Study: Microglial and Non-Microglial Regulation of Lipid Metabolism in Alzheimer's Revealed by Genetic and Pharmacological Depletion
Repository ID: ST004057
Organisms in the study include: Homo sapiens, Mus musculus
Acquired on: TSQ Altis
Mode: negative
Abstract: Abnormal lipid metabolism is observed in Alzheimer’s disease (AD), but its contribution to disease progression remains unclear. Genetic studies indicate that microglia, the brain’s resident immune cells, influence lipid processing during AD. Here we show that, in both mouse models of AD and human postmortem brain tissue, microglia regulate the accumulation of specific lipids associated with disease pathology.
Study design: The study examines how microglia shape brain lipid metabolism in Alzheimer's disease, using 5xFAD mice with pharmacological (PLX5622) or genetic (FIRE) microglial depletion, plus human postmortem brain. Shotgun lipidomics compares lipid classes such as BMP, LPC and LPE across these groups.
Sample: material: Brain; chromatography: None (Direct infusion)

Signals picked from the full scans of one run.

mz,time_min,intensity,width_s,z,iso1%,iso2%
657.0,0.65,6.2e4,12,-,-,-
881.1,0.65,5.5e4,9,-,-,-
956.2,0.65,4.5e4,21,-,-,-
994.2,0.65,3.7e4,16,-,-,-
812.4,0.67,1.1e5,6,-,-,-
860.4,0.67,9.2e4,9,-,-,-
758.1,0.67,7.2e4,5,-,-,-
610.9,0.67,7.0e4,10,-,-,-
615.1,0.67,6.6e4,15,-,-,-
649.1,0.67,6.4e4,14,-,-,-
642.2,0.67,6.1e4,25,-,-,-
952.6,0.67,4.8e4,18,1,95,-
961.3,0.67,4.2e4,7,-,-,-
998.6,0.67,3.5e4,5,-,-,-
693.7,0.68,8.8e4,6,-,-,-
721.0,0.68,8.4e4,28,-,-,-
659.3,0.68,8.2e4,32,-,-,-
665.5,0.68,7.2e4,6,-,-,-
753.1,0.68,7.1e4,10,-,-,-
645.0,0.68,6.8e4,8,-,-,-
803.0,0.68,6.3e4,15,-,-,-
911.6,0.68,5.9e4,8,-,-,-
876.8,0.68,5.0e4,6,-,-,-
955.8,0.68,4.7e4,18,-,-,-
905.3,0.68,4.6e4,14,-,-,-
948.3,0.68,4.6e4,26,-,-,-
997.1,0.68,4.0e4,18,-,-,-
962.8,0.68,3.8e4,22,-,-,-
758.8,0.69,7.0e4,14,-,-,-
700.2,0.69,6.9e4,4,-,-,-
994.9,0.69,6.1e4,4,-,-,-
662.3,0.69,6.1e4,16,-,-,-
637.9,0.69,5.8e4,26,-,-,-
942.3,0.69,5.8e4,19,-,-,-
899.8,0.69,5.6e4,18,-,-,-
920.1,0.69,5.5e4,24,-,-,-
901.7,0.69,3.8e4,16,-,-,-
770.0,0.71,8.9e4,7,-,-,-
872.6,0.71,7.8e4,4,-,-,-
629.1,0.71,7.4e4,11,-,-,-
818.1,0.71,6.7e4,18,-,-,-
734.4,0.71,6.4e4,14,-,-,-
652.0,0.71,5.7e4,10,-,-,-
915.9,0.71,5.7e4,17,-,-,-
844.0,0.71,5.3e4,5,-,-,-
875.1,0.71,4.7e4,9,-,-,-
914.0,0.71,4.6e4,10,-,-,-
893.7,0.71,4.3e4,16,-,-,-
890.1,0.71,4.3e4,8,-,-,-
950.5,0.71,4.1e4,17,-,-,-
703.7,0.72,7.2e4,6,-,-,-
640.8,0.72,7.2e4,10,-,-,-
666.2,0.72,7.0e4,31,-,-,-
700.9,0.72,6.2e4,4,-,-,-
992.0,0.72,5.5e4,16,-,-,-
978.3,0.72,5.5e4,22,1,63,-
668.1,0.72,5.3e4,9,-,-,-
966.2,0.72,4.7e4,6,-,-,-
981.2,0.72,4.7e4,22,-,-,-
987.8,0.72,3.3e4,10,-,-,-
878.6,0.73,7.3e4,11,-,-,-
982.8,0.73,5.5e4,12,-,-,-
847.3,0.73,4.9e4,9,-,-,-
912.1,0.73,4.8e4,9,-,-,-
938.1,0.73,4.0e4,15,-,-,-
714.9,0.75,8.3e4,17,-,-,-
783.6,0.75,6.7e4,8,-,-,-
741.5,0.75,6.4e4,10,-,-,-
712.4,0.75,5.9e4,4,-,-,-
831.4,0.75,5.7e4,3,-,-,-
921.9,0.75,5.6e4,12,-,-,-
800.3,0.75,5.5e4,5,-,-,-
627.1,0.76,6.1e4,7,-,-,-
654.0,0.76,6.0e4,20,-,-,-
658.0,0.76,5.9e4,6,-,-,-
966.8,0.76,5.5e4,12,-,-,-
628.6,0.76,5.4e4,14,-,-,-
639.4,0.76,4.8e4,13,-,-,-
892.2,0.76,4.7e4,4,-,-,-
974.0,0.76,4.3e4,4,-,-,-
903.7,0.76,4.0e4,6,-,-,-
990.2,0.76,3.9e4,18,-,-,-
740.2,0.78,8.5e4,6,-,-,-
810.1,0.78,8.3e4,10,-,-,-
731.9,0.78,7.6e4,3,-,-,-
929.4,0.78,7.0e4,6,-,-,-
664.4,0.78,6.2e4,10,-,-,-
673.9,0.78,6.0e4,24,-,-,-
736.7,0.78,5.9e4,6,-,-,-
622.1,0.78,5.8e4,8,-,-,-
917.3,0.78,5.3e4,24,-,-,-
913.4,0.78,5.1e4,4,-,-,-
907.9,0.78,4.6e4,4,-,-,-
927.9,0.78,4.4e4,6,-,-,-
722.1,0.79,8.3e4,11,-,-,-
602.4,0.79,7.7e4,22,-,-,-
866.9,0.79,6.9e4,10,-,-,-
896.2,0.79,6.3e4,9,-,-,-
682.8,0.79,6.0e4,7,-,-,-
992.9,0.79,5.8e4,10,-,-,-
